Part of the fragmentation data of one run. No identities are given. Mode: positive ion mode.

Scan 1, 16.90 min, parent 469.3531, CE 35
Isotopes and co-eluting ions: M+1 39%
**DOMINANT (above 30% of base peak)** 246.2010, 304.0974, 351.0739, 427.7423, 428.4073, 436.4644, 461.0822
**INTERMEDIATE (10-30%)** 258.9942, 269.2328, 305.2267, 307.1124, 335.2962, 339.8608, 349.2923, 356.9547, 359.0860, 378.7241, 394.2352, 412.9036, 419.7817, 433.2147, 448.3805, 450.7316, 451.7149, 452.4128
**MINOR (below 10%)** 291.1494, 354.1206, 363.1570, 386.9782, 423.4062, 439.6937, 459.9547

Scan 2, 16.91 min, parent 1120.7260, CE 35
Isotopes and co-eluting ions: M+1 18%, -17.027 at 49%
**DOMINANT (above 30% of base peak)** 990.0167, 1062.4138, 1093.7032
**INTERMEDIATE (10-30%)** 419.9350, 654.1847, 785.3251, 875.4811, 878.1394, 879.2097, 889.5192, 898.1757, 964.6896, 1007.6345, 1056.4507, 1063.7686, 1102.5957
**MINOR (below 10%)** 321.7545, 633.0432, 667.0721, 679.1409, 819.4943, 890.3087, 995.0372, 1036.6196, 1078.0227

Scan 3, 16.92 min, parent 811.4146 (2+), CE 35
**DOMINANT (above 30% of base peak)** 680.1796, 736.6740
**INTERMEDIATE (10-30%)** 666.1646, 722.7567, 737.4971, 788.5848, 793.6707, 1164.5497, 1165.4988
**MINOR (below 10%)** 308.2246, 439.3566, 456.2507, 533.4449, 538.3244, 555.4402, 626.2852, 666.9787, 671.2116, 681.0380, 723.6280, 727.6320, 728.5167, 787.9343, 792.7990, 794.5004, 801.8637, 994.5320, 995.4776, 1065.4879, 1066.4194, 1067.5370, 1166.5555, 1221.5928, 1222.5973, 1223.6865, 1359.7150

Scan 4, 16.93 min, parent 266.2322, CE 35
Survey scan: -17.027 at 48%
**DOMINANT (above 30% of base peak)** 202.1002, 207.1030, 238.0743
**INTERMEDIATE (10-30%)** 248.0432, 251.0502
**MINOR (below 10%)** 166.0294, 167.1199, 174.0008, 192.0782, 202.9418, 209.9776, 220.0797, 223.1242, 225.1647, 238.8522, 249.1268, 249.9977

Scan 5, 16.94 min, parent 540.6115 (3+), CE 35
**DOMINANT (above 30% of base peak)** 243.1170, 379.1367, 408.5005, 409.6188, 474.6724, 523.4911, 680.4508, 736.2828
**INTERMEDIATE (10-30%)** 204.9332, 212.8248, 245.3411, 317.4901, 330.9243, 358.1765, 367.0679, 368.4122, 380.9718, 385.9706, 424.3323, 433.0936, 436.2745, 443.3169, 452.0030, 481.6092, 497.9219, 513.3361, 737.1259
**MINOR (below 10%)** 340.8979, 361.3828, 389.8590, 398.5277, 402.3589, 425.7423, 524.6451, 730.3963, 794.2768

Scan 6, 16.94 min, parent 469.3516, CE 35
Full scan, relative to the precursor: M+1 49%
**DOMINANT (above 30% of base peak)** 187.2415, 251.1159, 306.9539, 320.3632, 325.1367, 343.0892, 349.0228, 359.2376, 369.4023, 374.8591, 388.2766, 422.9084, 427.8804, 438.3282, 447.3053, 451.0235, 460.8091
**INTERMEDIATE (10-30%)** 210.0379, 248.0798, 289.1924, 327.9711, 347.8606, 352.8368, 366.0194, 380.1723, 382.1999, 387.1872, 398.4300, 405.0949, 407.3947, 416.7835, 421.0685, 437.0811, 452.3594
**MINOR (below 10%)** 246.1290, 364.1310

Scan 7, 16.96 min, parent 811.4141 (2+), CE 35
**DOMINANT (above 30% of base peak)** 680.2036, 736.7042, 737.4820
**INTERMEDIATE (10-30%)** 666.5422, 680.9999, 722.7047, 788.1948, 1164.5835, 1165.5159
**MINOR (below 10%)** 308.1073, 456.2620, 538.1964, 555.1774, 609.1139, 626.4216, 665.9378, 667.4179, 671.2227, 723.5552, 727.7233, 738.4699, 780.4645, 789.1978, 793.2401, 793.9935, 801.8013, 994.4567, 995.6015, 1065.5333, 1066.5164, 1067.6443, 1166.5891, 1221.7505, 1222.6946, 1223.5896, 1359.7261

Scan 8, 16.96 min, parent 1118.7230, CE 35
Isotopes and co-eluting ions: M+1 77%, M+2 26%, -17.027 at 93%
**DOMINANT (above 30% of base peak)** 1088.4336

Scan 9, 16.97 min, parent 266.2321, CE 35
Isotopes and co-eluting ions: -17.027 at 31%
**DOMINANT (above 30% of base peak)** 207.0885, 237.9347
**INTERMEDIATE (10-30%)** 202.0163, 251.0799
**MINOR (below 10%)** 138.0675, 166.0152, 173.9651, 175.1484, 184.0653, 194.9807, 203.0989, 207.9705, 225.2733, 248.1679, 249.1819, 250.1047

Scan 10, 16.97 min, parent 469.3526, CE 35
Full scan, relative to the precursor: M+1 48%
**DOMINANT (above 30% of base peak)** 306.1058, 343.0151, 351.0251, 452.0252, 460.2431
**INTERMEDIATE (10-30%)** 203.0616, 205.0330, 219.2198, 293.0369, 305.2523, 306.9170, 307.9372, 339.7356, 352.9055, 358.3413, 368.8480, 370.0705, 378.7363, 382.3881, 405.2622, 406.8673, 445.7110, 448.8866, 450.8867
**MINOR (below 10%)** 218.2531, 220.9768, 298.1399, 304.2544, 333.2214, 376.2260, 433.9511, 467.7767

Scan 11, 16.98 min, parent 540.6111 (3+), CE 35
**DOMINANT (above 30% of base peak)** 736.5302
**INTERMEDIATE (10-30%)** 386.3533, 452.1768, 491.3184, 497.8423, 680.1988
**MINOR (below 10%)** 274.9136, 286.9744, 294.2349, 343.8098, 376.0738, 377.8451, 395.1183, 395.8467, 408.2657, 410.2584, 419.3674, 426.3820, 435.2758, 456.1376, 462.3147, 469.0053, 481.9639, 483.4950, 497.1513, 510.5456, 523.1820, 525.7591, 626.2487, 694.1089, 720.8414, 722.1425, 808.6871, 868.7700, 880.5522, 1119.5876

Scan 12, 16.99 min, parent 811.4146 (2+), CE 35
**DOMINANT (above 30% of base peak)** 680.1315, 736.6535
**INTERMEDIATE (10-30%)** 666.0405, 680.9478, 737.4225, 787.7883, 788.4985, 1164.5527, 1165.5812
**MINOR (below 10%)** 308.2046, 421.1952, 439.1964, 456.2249, 538.3409, 626.3531, 658.0104, 666.8031, 722.3380, 723.0252, 727.3917, 728.1161, 779.3341, 792.6207, 793.2741, 793.9857, 801.7009, 994.4673, 995.5210, 1065.5251, 1066.4695, 1136.6028, 1166.6335, 1221.6368, 1222.5475, 1223.5615, 1359.7562

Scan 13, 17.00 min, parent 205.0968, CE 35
**DOMINANT (above 30% of base peak)** 188.0990

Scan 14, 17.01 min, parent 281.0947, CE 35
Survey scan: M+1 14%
**DOMINANT (above 30% of base peak)** 130.0838
**INTERMEDIATE (10-30%)** 152.0325
**MINOR (below 10%)** 163.9208, 263.1925, 265.1737

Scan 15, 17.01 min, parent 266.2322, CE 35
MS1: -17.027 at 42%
**DOMINANT (above 30% of base peak)** 202.0720, 207.1033, 237.9496
**INTERMEDIATE (10-30%)** 166.2140, 251.0293
**MINOR (below 10%)** 137.9880, 174.1235, 184.0684, 194.8551, 203.1061, 220.1168, 222.0689, 225.0960, 230.0031, 239.0273, 248.0740, 248.9061, 250.0641

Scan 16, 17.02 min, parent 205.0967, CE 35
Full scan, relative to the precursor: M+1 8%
**DOMINANT (above 30% of base peak)** 188.1147

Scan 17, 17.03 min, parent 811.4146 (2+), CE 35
**DOMINANT (above 30% of base peak)** 680.3361, 736.7256, 737.4666
**INTERMEDIATE (10-30%)** 666.2833, 722.7874, 788.5314, 1165.6080
**MINOR (below 10%)** 308.3218, 456.2852, 457.4537, 555.3425, 626.3590, 666.9409, 671.5510, 681.3559, 682.7688, 723.5056, 727.8024, 728.7115, 780.5677, 793.3605, 794.0925, 801.9037, 802.6351, 994.2712, 995.4113, 996.4963, 1065.5496, 1066.4736, 1067.5222, 1164.6322, 1166.6534, 1221.5129, 1222.4910, 1223.7004, 1359.6801

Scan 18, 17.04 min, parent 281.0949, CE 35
**DOMINANT (above 30% of base peak)** 130.1482
**INTERMEDIATE (10-30%)** 152.0694
**MINOR (below 10%)** 100.0788, 163.9776, 166.1427, 234.9108, 244.9610, 246.1613, 249.0582, 263.0772, 265.1147

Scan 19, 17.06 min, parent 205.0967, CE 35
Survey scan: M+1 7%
**DOMINANT (above 30% of base peak)** 188.0897

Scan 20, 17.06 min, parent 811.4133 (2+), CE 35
**DOMINANT (above 30% of base peak)** 680.0991, 736.6287
**INTERMEDIATE (10-30%)** 666.1301, 722.6539, 737.4980, 788.1828, 1164.5261, 1165.5461
**MINOR (below 10%)** 308.1356, 421.2766, 439.2120, 456.2191, 667.0521, 671.0732, 680.9847, 723.5248, 727.3393, 728.1617, 780.2758, 789.0306, 793.2031, 793.9081, 795.2280, 801.7054, 994.3999, 995.4645, 1065.5208, 1066.5121, 1067.3085, 1166.5317, 1221.6589, 1222.5597, 1223.6283, 1359.7083

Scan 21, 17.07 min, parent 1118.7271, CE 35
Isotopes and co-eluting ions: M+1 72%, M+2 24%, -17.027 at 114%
**DOMINANT (above 30% of base peak)** 856.6373

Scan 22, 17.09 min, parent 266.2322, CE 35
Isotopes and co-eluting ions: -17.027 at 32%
**DOMINANT (above 30% of base peak)** 202.0572, 238.0262
**INTERMEDIATE (10-30%)** 166.0986, 207.1760, 250.8920
**MINOR (below 10%)** 137.9240, 166.9706, 174.0846, 183.0867, 197.0829, 200.0981, 203.0285, 220.1310, 220.8733, 222.9169, 225.1774, 239.0230, 248.1740, 249.1146, 249.9476, 256.1340

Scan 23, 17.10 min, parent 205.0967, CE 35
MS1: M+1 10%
**DOMINANT (above 30% of base peak)** 188.0995

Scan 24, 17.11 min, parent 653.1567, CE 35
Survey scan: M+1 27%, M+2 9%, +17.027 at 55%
**DOMINANT (above 30% of base peak)** 413.3722, 441.0567, 572.6938, 606.9249, 607.5292
**INTERMEDIATE (10-30%)** 303.0027, 368.8604, 412.4478, 428.8886, 498.1045, 522.0015, 580.8642, 584.2916, 624.9658, 634.2382, 635.5356
**MINOR (below 10%)** 234.2452, 251.2189, 373.2140, 431.3852, 432.3035, 470.9779, 479.1649, 593.2496, 620.5809

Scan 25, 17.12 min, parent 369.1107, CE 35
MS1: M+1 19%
**DOMINANT (above 30% of base peak)** 207.0631
**MINOR (below 10%)** 130.1730, 162.0869, 174.1878, 189.1261, 190.1832, 249.0311, 309.1495, 352.0839

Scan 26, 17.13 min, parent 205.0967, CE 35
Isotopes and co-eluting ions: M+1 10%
**DOMINANT (above 30% of base peak)** 188.0639

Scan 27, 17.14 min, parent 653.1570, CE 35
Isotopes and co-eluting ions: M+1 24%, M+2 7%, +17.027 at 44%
**DOMINANT (above 30% of base peak)** 573.0638, 607.1987
**INTERMEDIATE (10-30%)** 419.3992, 425.1823, 452.2609, 472.9006, 487.1956, 492.7366, 507.1137, 561.7648
**MINOR (below 10%)** 188.2266, 263.2042, 285.2642, 364.3295, 368.9868, 380.3556, 393.0621, 412.9699, 440.4001, 448.1779, 476.0781, 491.0576, 535.9541, 626.4522, 635.2090

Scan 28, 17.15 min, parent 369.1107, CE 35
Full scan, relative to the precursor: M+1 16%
**DOMINANT (above 30% of base peak)** 207.1108
**MINOR (below 10%)** 130.1163, 162.1848, 174.1513, 189.1169, 190.1479, 249.1747, 309.1670, 352.1507

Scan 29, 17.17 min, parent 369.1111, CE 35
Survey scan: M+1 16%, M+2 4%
**DOMINANT (above 30% of base peak)** 207.0978
**MINOR (below 10%)** 162.1543, 174.1732, 189.1343, 249.2209, 309.2459, 352.1371

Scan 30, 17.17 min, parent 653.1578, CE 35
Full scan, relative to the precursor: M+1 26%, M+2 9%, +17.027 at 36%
**DOMINANT (above 30% of base peak)** 572.8572, 607.2657
**INTERMEDIATE (10-30%)** 369.3137, 413.7183, 463.0145, 487.2844, 504.0996, 554.4229, 621.1287, 635.4528
**MINOR (below 10%)** 205.0598, 303.2164, 343.1993, 350.2045, 410.9703, 448.2943, 490.8494, 523.9522, 527.4185, 621.8276

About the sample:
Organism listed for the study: Brassica oleracea var. capitata
Mass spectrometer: LTQ-FT (Thermo Fisher Scientific)
Run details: tissue: leaf; cultivar: Teruyoshi; organism: Brassica oleracea var. capitata
Study: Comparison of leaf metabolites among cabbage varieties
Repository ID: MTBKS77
